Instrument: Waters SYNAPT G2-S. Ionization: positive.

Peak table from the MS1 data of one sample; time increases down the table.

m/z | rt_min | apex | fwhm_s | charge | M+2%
277.143 | 5.17 | 9.6e2 | 15 | - | -
114.972 | 5.17 | 6.1e2 | 180 | - | -
209.928 | 5.17 | 5.2e2 | 56 | - | -
179.917 | 5.17 | 4.8e2 | 89 | - | -
283.165 | 5.17 | 4.2e2 | 20 | - | -
309.936 | 5.17 | 3.2e2 | 76 | - | -
247.893 | 5.17 | 2.3e2 | 36 | - | -
175.148 | 5.17 | 2.0e2 | 24 | - | -
125.096 | 5.25 | 1.7e3 | 13 | - | -
297.166 | 5.25 | 1.2e3 | 28 | - | -
407.163 | 5.25 | 1.1e3 | 13 | - | -
149.024 | 5.25 | 9.2e2 | 16 | - | -
209.940 | 5.25 | 6.7e2 | 89 | - | -
421.108 | 5.25 | 6.5e2 | 20 | - | -
286.921 | 5.25 | 4.4e2 | 35 | - | -
235.097 | 5.25 | 3.0e2 | 28 | - | -
217.121 | 5.25 | 2.6e2 | 20 | - | -
223.095 | 5.31 | 1.8e3 | 28 | - | -
300.127 | 5.31 | 5.1e2 | 28 | - | -
325.054 | 5.31 | 2.2e2 | 36 | - | -
357.842 | 5.31 | 2.0e2 | 48 | - | -
299.127 | 5.39 | 1.3e3 | 28 | - | -
237.934 | 5.39 | 5.1e2 | 44 | - | -
227.884 | 5.39 | 2.4e2 | 20 | - | -
124.991 | 5.39 | 1.9e2 | 44 | - | -
115.055 | 5.44 | 1.9e3 | 16 | - | -
175.075 | 5.44 | 1.1e3 | 13 | - | -
151.922 | 5.44 | 9.6e2 | 100 | - | -
295.169 | 5.44 | 7.5e2 | 13 | - | -
331.209 | 5.44 | 7.1e2 | 35 | - | -
153.022 | 5.44 | 4.6e2 | 24 | - | -
114.965 | 5.44 | 2.4e2 | 28 | - | -
169.100 | 5.44 | 2.3e2 | 24 | - | -
109.065 | 5.44 | 2.3e2 | 33 | - | -
473.200 | 5.52 | 1.5e3 | 40 | - | -
203.066 | 5.52 | 1.2e3 | 23 | - | -
237.147 | 5.52 | 7.7e2 | 24 | - | -
287.104 | 5.52 | 4.8e2 | 20 | - | -
259.132 | 5.52 | 3.7e2 | 33 | - | -
282.221 | 5.52 | 2.7e2 | 67 | - | -
345.187 | 5.64 | 1.1e3 | 20 | - | -
277.143 | 5.64 | 7.7e2 | 15 | - | -
129.069 | 5.72 | 1.8e3 | 86 | - | -
269.136 | 5.72 | 1.5e3 | 20 | - | -
253.155 | 5.72 | 1.2e3 | 40 | - | -
425.141 | 5.72 | 9.7e2 | 36 | - | -
203.107 | 5.77 | 1.6e3 | 35 | - | -
221.116 | 5.77 | 1.0e3 | 13 | - | -
223.132 | 5.77 | 8.3e2 | 33 | - | -
179.069 | 5.77 | 5.1e2 | 52 | - | -
277.103 | 5.85 | 7.7e2 | 45 | - | -
199.148 | 5.91 | 2.0e3 | 25 | - | -
155.086 | 5.91 | 2.0e3 | 17 | - | -
211.148 | 5.91 | 1.9e3 | 45 | - | -
235.168 | 5.91 | 1.9e3 | 29 | - | -
157.102 | 5.91 | 1.8e3 | 25 | - | -
227.143 | 5.91 | 1.7e3 | 33 | - | -
143.085 | 5.91 | 1.7e3 | 49 | - | -
201.128 | 5.91 | 1.5e3 | 54 | - | -
165.070 | 5.91 | 1.4e3 | 37 | - | -
169.101 | 5.91 | 1.3e3 | 57 | - | -
185.132 | 5.91 | 1.3e3 | 86 | - | -
183.117 | 5.91 | 1.3e3 | 45 | - | -
117.070 | 5.91 | 1.3e3 | 52 | - | -
267.174 | 5.91 | 1.1e3 | 37 | - | -
197.132 | 5.91 | 9.8e2 | 42 | - | -
551.281 | 5.91 | 9.8e2 | 50 | - | -
173.096 | 5.91 | 7.3e2 | 44 | - | -
181.101 | 5.91 | 7.2e2 | 37 | - | -
407.166 | 5.91 | 6.1e2 | 33 | - | -
261.111 | 5.91 | 5.7e2 | 25 | - | -
435.161 | 5.99 | 1.5e3 | 62 | - | -
243.138 | 5.99 | 1.2e3 | 49 | - | -
214.987 | 5.99 | 9.6e2 | 49 | - | -
185.116 | 5.99 | 8.9e2 | 32 | - | -
199.111 | 5.99 | 5.2e2 | 24 | - | -
427.156 | 6.05 | 1.4e3 | 29 | - | -
411.199 | 6.05 | 1.2e3 | 29 | - | -
159.081 | 6.05 | 7.1e2 | 25 | - | -
203.069 | 6.11 | 1.8e3 | 32 | - | -
163.076 | 6.11 | 1.7e3 | 32 | - | -
128.062 | 6.11 | 1.7e3 | 66 | - | -
433.144 | 6.11 | 1.1e3 | 33 | - | -
236.167 | 6.11 | 1.1e3 | 40 | - | -
121.065 | 6.11 | 1.0e3 | 53 | - | -
447.160 | 6.11 | 8.8e2 | 34 | - | -
321.169 | 6.11 | 6.0e2 | 37 | - | -
193.085 | 6.11 | 5.3e2 | 37 | - | -
149.059 | 6.11 | 4.6e2 | 37 | - | -
429.172 | 6.19 | 1.7e3 | 29 | - | -
233.153 | 6.19 | 1.3e3 | 64 | - | -
311.145 | 6.19 | 1.3e3 | 29 | - | -
201.163 | 6.19 | 1.2e3 | 86 | - | -
305.185 | 6.19 | 1.1e3 | 37 | - | -
239.088 | 6.19 | 9.1e2 | 32 | - | -
363.178 | 6.19 | 8.8e2 | 36 | - | -
135.081 | 6.19 | 8.0e2 | 66 | - | -
187.075 | 6.19 | 7.5e2 | 40 | - | -
195.138 | 6.25 | 1.9e3 | 17 | - | -
177.127 | 6.25 | 1.3e3 | 69 | - | -
